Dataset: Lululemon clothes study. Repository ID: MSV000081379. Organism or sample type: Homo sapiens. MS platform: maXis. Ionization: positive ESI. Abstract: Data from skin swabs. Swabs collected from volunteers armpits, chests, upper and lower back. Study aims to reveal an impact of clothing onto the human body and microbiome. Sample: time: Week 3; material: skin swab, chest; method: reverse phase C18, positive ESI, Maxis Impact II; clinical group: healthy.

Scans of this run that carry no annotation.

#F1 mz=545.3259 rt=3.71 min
Large (>50%): [103.076; 133.086; 147.100; 177.112]
Medium (10-50%): [89.060; 107.071; 117.084; 120.076; 131.070; 134.084; 155.107; 162.111; 164.110; 175.093; 178.061; 183.098; 195.127; 201.119; 219.132; 221.138; 235.154; 237.127; 243.144; 265.165; 283.171]
Small (<10%): [87.047; 113.064; 190.122; 192.076; 196.119; 264.208; 335.191; 363.187; 418.190; 493.328; 499.160]

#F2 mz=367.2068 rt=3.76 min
Large (>50%): [367.206]
Medium (10-50%): [93.071; 121.099; 122.067; 124.044; 125.096; 127.075; 139.054; 141.052; 141.093; 143.084; 151.112; 163.115; 165.055; 165.127; 177.129; 181.114; 187.121; 195.087; 195.097; 196.098; 197.115; 213.109; 225.073; 225.104; 233.118; 241.127; 243.151; 249.128; 267.160; 307.203; 331.188; 332.206; 349.181; 349.197; 365.191]

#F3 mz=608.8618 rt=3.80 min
Large (>50%): [89.060; 103.076; 133.085; 177.115]
Medium (10-50%): [89.018; 97.104; 101.066; 102.075; 104.079; 121.062; 140.068; 147.101; 148.106; 165.109; 173.079; 191.123; 193.090; 217.099; 217.120; 239.063; 243.150; 265.160; 279.098; 298.198; 325.151; 325.216; 327.195; 332.126; 409.222; 412.131; 435.228; 537.273; 567.356; 607.217; 607.302; 607.339]

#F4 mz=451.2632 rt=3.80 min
Large (>50%): [451.260]
Medium (10-50%): [98.078; 111.037; 137.084; 145.121; 152.066; 153.057; 159.095; 163.150; 178.093; 183.076; 193.062; 195.096; 207.114; 208.101; 217.114; 224.106; 227.124; 235.093; 245.138; 253.174; 263.128; 267.184; 283.058; 289.175; 309.087; 333.121; 337.168; 363.183; 414.236; 415.176; 432.222; 435.232; 435.275; 449.194; 449.249]

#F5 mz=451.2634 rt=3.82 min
Large (>50%): [449.253; 451.268]
Medium (10-50%): [93.069; 117.070; 122.096; 140.049; 143.139; 173.098; 176.084; 195.099; 197.031; 206.150; 209.071; 209.125; 227.125; 233.079; 249.147; 252.168; 275.144; 278.138; 298.151; 302.139; 325.109; 333.164; 335.160; 343.214; 349.174; 369.132; 393.207; 401.213; 413.208; 416.189; 417.189; 417.269; 434.178; 449.218]

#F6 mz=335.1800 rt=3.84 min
Large (>50%): [335.182]
Small (<10%): [106.076; 107.082; 127.079; 131.121; 150.069; 159.118; 160.082; 167.106; 173.061; 182.971; 184.037; 189.123; 207.129; 211.141; 213.165; 219.129; 219.173; 221.120; 223.169; 235.139; 244.149; 259.112; 261.174; 263.128; 275.160; 277.163; 285.210; 297.244; 301.181; 307.137; 317.179; 319.161; 319.200; 333.131; 333.202]

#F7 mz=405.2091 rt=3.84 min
Large (>50%): [157.085; 227.127; 245.137; 387.203]
Medium (10-50%): [95.086; 125.056; 125.098; 143.108; 155.112; 165.091; 171.104; 213.112; 217.104; 218.114; 219.114; 223.096; 227.266; 231.122; 231.213; 232.121; 234.102; 243.114; 301.122; 305.144; 307.158; 311.059; 311.220; 334.949; 351.200; 352.235; 353.194; 365.666; 388.200; 389.200; 396.187; 403.216]

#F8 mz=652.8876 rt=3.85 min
Large (>50%): [87.045; 89.061; 103.076; 133.084; 177.114; 651.315; 652.888]
Medium (10-50%): [90.064; 103.105; 119.087; 124.080; 131.069; 144.080; 151.041; 151.117; 161.058; 172.059; 175.058; 177.082; 184.074; 199.134; 228.047; 245.140; 250.161; 259.064; 282.131; 305.176; 331.126; 350.186; 351.216; 384.232; 552.724; 627.213; 635.268; 650.415; 650.909]

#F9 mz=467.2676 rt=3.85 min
Large (>50%): [265.139; 467.268]
Medium (10-50%): [84.911; 107.086; 109.067; 137.093; 141.093; 151.107; 152.054; 154.091; 164.075; 177.117; 181.094; 181.125; 193.124; 197.132; 213.113; 217.088; 221.153; 223.148; 225.120; 251.161; 253.102; 253.138; 266.148; 267.158; 277.066; 287.154; 310.129; 329.161; 349.195; 357.170; 365.191; 405.204; 465.226; 465.255]

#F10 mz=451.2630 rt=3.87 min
Large (>50%): [251.160; 449.249; 451.264]
Medium (10-50%): [80.055; 89.057; 103.076; 121.066; 127.102; 131.075; 133.068; 133.086; 139.052; 141.090; 147.101; 155.110; 165.096; 177.110; 184.107; 193.126; 203.112; 212.134; 223.055; 225.108; 243.144; 251.213; 252.170; 283.179; 292.191; 305.085; 325.191; 333.172; 345.050; 352.208; 355.230; 394.226; 449.211]

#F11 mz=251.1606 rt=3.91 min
Large (>50%): [251.162]
Medium (10-50%): [97.055]
Small (<10%): [133.101; 147.119; 153.092; 169.125; 172.119; 174.074; 178.059; 208.093; 222.057; 232.152; 233.109; 233.174; 235.169; 237.081; 244.106]

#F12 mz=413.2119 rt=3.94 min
Large (>50%): [413.211]
Medium (10-50%): [97.069; 125.094; 127.118; 135.086; 143.104; 168.109; 173.135; 184.077; 184.110; 193.124; 193.157; 199.136; 207.146; 209.146; 233.149; 242.156; 249.094; 251.168; 275.134; 296.194; 297.182; 312.229; 341.107; 343.255; 359.153; 376.259; 377.266; 379.205; 379.244; 379.310; 381.224; 395.252; 399.197; 411.202; 411.207]

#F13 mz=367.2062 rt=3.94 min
Large (>50%): [367.208]
Medium (10-50%): [85.043; 107.049; 111.081; 135.118; 137.054; 150.086; 151.107; 155.072; 157.105; 163.038; 163.114; 165.089; 167.070; 183.100; 189.071; 233.112; 241.162; 248.158; 263.125; 265.143; 269.164; 275.078; 275.200; 275.305; 289.094; 294.182; 307.186; 308.210; 309.067; 335.089; 349.195; 351.177; 351.252; 365.129; 365.228]

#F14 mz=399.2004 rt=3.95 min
Large (>50%): [99.047; 103.052; 109.054; 129.060; 137.072; 137.089; 164.067; 169.113; 171.063; 183.093; 189.090; 203.025; 206.078; 209.074; 209.120; 211.109; 211.134; 217.144; 221.138; 239.187; 261.226; 263.222; 275.196; 299.066; 336.244; 338.127; 343.235; 353.166; 361.269; 363.255; 366.240; 367.210; 373.087; 380.187; 381.227; 397.226]

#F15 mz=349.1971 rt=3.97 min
Large (>50%): [349.197]
Medium (10-50%): [95.059; 97.063; 119.999; 143.085; 150.049; 165.099; 165.125; 175.073; 177.093; 178.125; 179.105; 183.103; 187.113; 190.098; 191.109; 205.116; 207.103; 219.088; 237.140; 247.165; 257.065; 258.100; 261.107; 265.106; 267.126; 287.198; 288.215; 294.172; 308.032; 312.226; 319.165; 331.184; 333.206; 343.133; 347.185]

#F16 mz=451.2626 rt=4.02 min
Large (>50%): [451.264]
Medium (10-50%): [123.077; 212.105; 225.109; 227.151; 243.161; 249.143; 251.119; 261.105; 306.181; 335.178; 345.250; 377.179; 394.229; 401.232; 413.253; 415.245; 418.149; 431.260; 434.279; 449.251]
Small (<10%): [107.088; 111.058; 127.076; 163.079; 191.072; 231.127; 246.104; 262.108; 262.185; 269.099; 283.152; 292.119; 300.100; 365.197; 424.189]

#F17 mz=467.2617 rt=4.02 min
Large (>50%): [193.124; 261.108; 447.237; 449.262]
Medium (10-50%): [91.053; 99.076; 131.086; 135.086; 147.085; 151.075; 163.063; 171.098; 187.094; 187.115; 191.111; 195.100; 196.090; 207.135; 209.075; 209.114; 229.070; 235.053; 285.119; 306.132; 310.209; 315.117; 347.183; 373.236; 383.264; 397.170; 399.250; 415.240; 419.220; 446.143; 451.200; 465.261]

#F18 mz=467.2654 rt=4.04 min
Large (>50%): [261.110; 465.271; 467.262]
Medium (10-50%): [121.045; 123.088; 133.068; 138.020; 173.074; 208.130; 209.067; 209.119; 211.127; 227.061; 227.127; 229.091; 234.073; 241.127; 245.136; 251.089; 251.123; 256.088; 269.131; 271.103; 277.139; 294.142; 301.087; 309.172; 321.177; 357.183; 415.279; 420.216; 447.169; 449.254; 450.309; 465.243; 465.376]

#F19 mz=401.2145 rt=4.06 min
Large (>50%): [401.216]
Medium (10-50%): [125.096; 170.074; 189.112; 213.107; 220.070; 227.127; 317.175; 349.236; 351.121]
Small (<10%): [83.051; 97.104; 107.083; 108.089; 110.088; 135.100; 137.095; 151.046; 167.105; 168.067; 171.101; 176.076; 227.059; 244.174; 245.146; 250.069; 317.051; 324.175; 349.172; 382.260; 383.151; 383.204; 384.204; 385.200; 393.159; 398.946]

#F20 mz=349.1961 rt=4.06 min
Large (>50%): [349.196]
Medium (10-50%): [189.110; 222.063]
Small (<10%): [85.065; 109.100; 110.072; 111.079; 117.070; 121.094; 127.084; 135.037; 154.136; 172.075; 173.134; 175.110; 183.100; 191.136; 198.967; 199.147; 205.121; 221.147; 227.058; 251.128; 258.071; 275.160; 284.158; 285.136; 291.170; 304.125; 305.168; 306.199; 313.222; 315.174; 332.188; 333.203; 347.176]

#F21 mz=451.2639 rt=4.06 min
Large (>50%): [451.266]
Medium (10-50%): [125.095; 133.102; 209.077; 213.112; 309.163; 335.181; 414.221; 431.264; 432.163; 449.246]
Small (<10%): [137.058; 143.113; 155.096; 174.121; 183.097; 203.158; 210.079; 211.071; 217.093; 223.123; 246.128; 261.167; 263.137; 329.126; 333.172; 348.183; 359.177; 377.202; 396.222; 406.318; 427.197; 431.178; 433.287; 448.295; 449.301]

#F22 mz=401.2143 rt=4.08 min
Large (>50%): [107.051; 111.075; 123.117; 155.097; 157.090; 167.067; 175.108; 184.147; 189.151; 194.088; 213.111; 221.111; 224.121; 227.129; 238.131; 239.180; 249.119; 250.119; 253.076; 277.139; 285.153; 289.179; 323.108; 367.155; 383.202]
Medium (10-50%): [133.098; 137.093; 173.127; 227.086; 231.122; 233.123; 281.178; 292.061; 298.157; 348.101; 385.263]

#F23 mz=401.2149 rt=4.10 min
Large (>50%): [401.219]
Medium (10-50%): [83.102; 97.100; 111.079; 123.051; 125.092; 126.103; 139.080; 156.173; 167.067; 171.102; 177.111; 180.084; 183.117; 189.118; 191.076; 195.099; 196.102; 196.163; 199.106; 206.067; 227.124; 227.158; 231.095; 245.134; 258.151; 263.080; 273.155; 285.163; 325.206; 341.133; 351.331; 374.161; 383.210; 385.199; 399.305]

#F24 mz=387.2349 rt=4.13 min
Large (>50%): [387.238]
Medium (10-50%): [97.103; 107.079; 121.101; 165.091; 189.109; 207.066; 318.240; 369.227; 385.221]
Small (<10%): [93.071; 151.110; 153.089; 161.146; 163.110; 179.105; 181.125; 195.099; 197.059; 199.091; 203.090; 227.131; 287.130; 291.187; 292.153; 295.211; 301.095; 305.173; 325.213; 330.716; 331.190; 335.233; 351.222; 372.211; 385.126; 385.207]

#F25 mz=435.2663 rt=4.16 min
Large (>50%): [435.272]
Medium (10-50%): [83.091; 99.047; 123.079; 142.102; 149.097; 167.070; 175.147; 203.104; 207.074; 211.097; 211.149; 221.188; 226.168; 227.137; 229.155; 233.076; 235.089; 241.146; 245.150; 277.146; 299.190; 301.195; 308.189; 312.092; 367.187; 375.222; 377.218; 389.225; 400.188; 402.234; 416.229; 418.231; 419.256; 433.212; 433.259]

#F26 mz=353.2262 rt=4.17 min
Large (>50%): [353.224]
Medium (10-50%): [95.086; 103.056; 123.040; 123.077; 125.058; 128.067; 150.105; 167.108; 173.155; 181.079; 183.100; 193.154; 209.074; 209.151; 228.059; 229.101; 243.179; 251.122; 251.213; 257.160; 263.057; 271.082; 285.112; 289.177; 313.099; 315.188; 317.246; 319.158; 323.269; 325.094; 330.061; 335.212; 337.223; 346.168; 351.177]

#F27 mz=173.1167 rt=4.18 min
Large (>50%): [173.114]
Medium (10-50%): [109.098; 110.111; 131.093; 155.104; 156.103; 163.078]

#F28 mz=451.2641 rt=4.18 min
Large (>50%): [451.265]
Medium (10-50%): [109.096; 115.075; 123.068; 139.049; 165.097; 189.112; 193.118; 217.149; 223.091; 233.185; 236.162; 237.081; 240.114; 240.142; 249.134; 261.103; 277.108; 277.228; 278.088; 278.134; 286.189; 287.159; 309.165; 309.193; 317.207; 318.176; 355.677; 389.213; 393.223; 399.224; 433.315; 434.294; 449.202; 449.216; 449.256]

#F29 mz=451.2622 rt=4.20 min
Large (>50%): [451.263]
Medium (10-50%): [99.043; 119.076; 163.073; 174.087; 178.125; 185.151; 189.123; 211.070; 231.085; 233.063; 342.653; 415.248; 431.245; 433.265; 434.261; 435.260; 449.248]
Small (<10%): [167.121; 171.112; 175.113; 193.084; 197.086; 201.111; 209.116; 253.129; 287.163; 289.110; 353.198; 407.242; 410.269; 414.248; 416.216; 417.223; 433.217; 435.298]

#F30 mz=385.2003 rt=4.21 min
Large (>50%): [385.201]
Medium (10-50%): [83.053; 96.049; 99.080; 101.058; 105.073; 128.082; 138.121; 153.091; 161.096; 165.088; 169.021; 191.075; 191.111; 195.110; 204.141; 211.169; 217.078; 217.125; 224.094; 225.079; 229.148; 232.082; 249.084; 249.235; 268.061; 270.169; 282.204; 293.693; 295.094; 304.219; 348.138; 349.216; 356.184; 357.139; 369.242]

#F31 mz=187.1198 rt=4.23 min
Large (>50%): [187.121]
Medium (10-50%): [105.035; 125.094; 125.120; 132.087; 169.109; 171.112; 173.097]

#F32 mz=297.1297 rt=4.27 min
Large (>50%): [297.132]
Medium (10-50%): [119.093; 126.100; 147.087; 167.103; 280.157]
Small (<10%): [97.065; 105.069; 149.133; 159.080; 169.101; 183.106; 200.146; 213.025; 219.137; 229.034; 233.026; 233.151; 239.122; 243.172; 244.943; 249.140; 252.135; 253.300; 254.208; 262.153; 263.195; 273.095; 277.218; 279.174; 281.138; 281.173; 291.122; 295.118; 295.148]

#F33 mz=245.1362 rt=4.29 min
Large (>50%): [245.136]
Medium (10-50%): [97.100; 107.083; 123.081; 125.087; 147.119; 173.098; 189.109; 193.123; 198.990; 209.050; 209.149; 213.083; 227.169; 242.211]
Small (<10%): [153.025; 180.044; 227.130; 243.254]

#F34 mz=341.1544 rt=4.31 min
Large (>50%): [341.155]
Medium (10-50%): [123.079; 125.094; 143.886; 149.060; 161.124; 162.063; 167.106; 177.101; 183.099; 198.073; 260.090; 318.691; 321.124; 325.211]
Small (<10%): [139.099; 141.095; 149.124; 164.079; 167.039; 175.108; 187.075; 205.107; 225.124; 228.167; 239.190; 243.061; 261.061; 263.163; 263.199; 276.079; 288.194; 297.151; 303.154; 303.192; 324.229]

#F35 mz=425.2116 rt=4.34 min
Large (>50%): [423.226; 425.217]
Medium (10-50%): [131.077; 165.091; 171.120; 178.066; 181.084; 183.165; 185.135; 189.030; 189.092; 191.139; 193.126; 195.109; 197.988; 227.124; 233.066; 239.137; 241.106; 267.100; 267.123; 275.133; 276.109; 290.158; 295.146; 303.130; 311.181; 358.692; 363.225; 369.242; 375.255; 406.246; 407.253; 408.244; 409.264; 423.263]

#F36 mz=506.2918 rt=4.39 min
Large (>50%): [109.107; 133.057; 140.068; 143.106; 160.092; 166.027; 175.037; 197.129; 210.120; 236.089; 245.139; 248.120; 254.135; 261.126; 267.156; 283.150; 313.184; 319.141; 319.190; 326.216; 360.206; 364.220; 365.186; 379.203; 405.276; 451.263; 453.253; 467.290; 471.248; 473.282; 486.108; 488.341; 503.141; 504.294; 504.742; 506.292]

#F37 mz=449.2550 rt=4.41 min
Large (>50%): [449.262]
Medium (10-50%): [117.051; 123.091; 157.117; 179.083; 186.990; 187.148; 191.105; 193.118; 209.082; 227.124; 228.131; 238.014; 240.127; 247.086; 251.128; 252.138; 265.069; 291.197; 295.187; 296.049; 311.090; 329.149; 334.198; 335.177; 376.220; 386.225; 391.203; 391.270; 393.250; 405.448; 411.307; 430.281; 431.232; 434.262; 447.208]

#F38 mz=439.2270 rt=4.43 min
Large (>50%): [99.035; 189.085; 235.100; 265.140; 405.239; 425.207; 437.254]
Medium (10-50%): [118.085; 125.000; 176.100; 183.119; 184.099; 185.157; 218.189; 224.112; 227.134; 231.143; 251.175; 260.029; 267.160; 269.138; 273.135; 279.148; 289.169; 303.248; 321.235; 326.133; 357.102; 363.187; 374.184; 378.232; 393.207; 406.150; 413.718; 421.270; 422.190]

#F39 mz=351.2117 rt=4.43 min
Large (>50%): [351.212]
Medium (10-50%): [91.059; 95.091; 99.086; 123.068; 141.095; 167.109; 168.109; 177.108; 183.098; 184.077; 195.021; 209.120; 255.066; 273.066; 287.201; 291.126; 315.174; 316.116; 333.300; 334.144; 334.209; 335.186; 349.189]
Small (<10%): [162.126; 307.200; 333.199; 333.769; 344.189]

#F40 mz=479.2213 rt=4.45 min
Large (>50%): [479.224]
Medium (10-50%): [101.059; 123.042; 128.069; 132.099; 143.071; 149.097; 159.088; 183.098; 189.050; 199.117; 200.108; 208.070; 208.177; 219.183; 221.074; 228.126; 235.098; 243.025; 249.103; 251.126; 265.119; 283.119; 286.103; 297.207; 298.172; 312.001; 318.188; 349.233; 375.268; 391.232; 445.279; 451.118; 459.246; 477.245; 477.277]
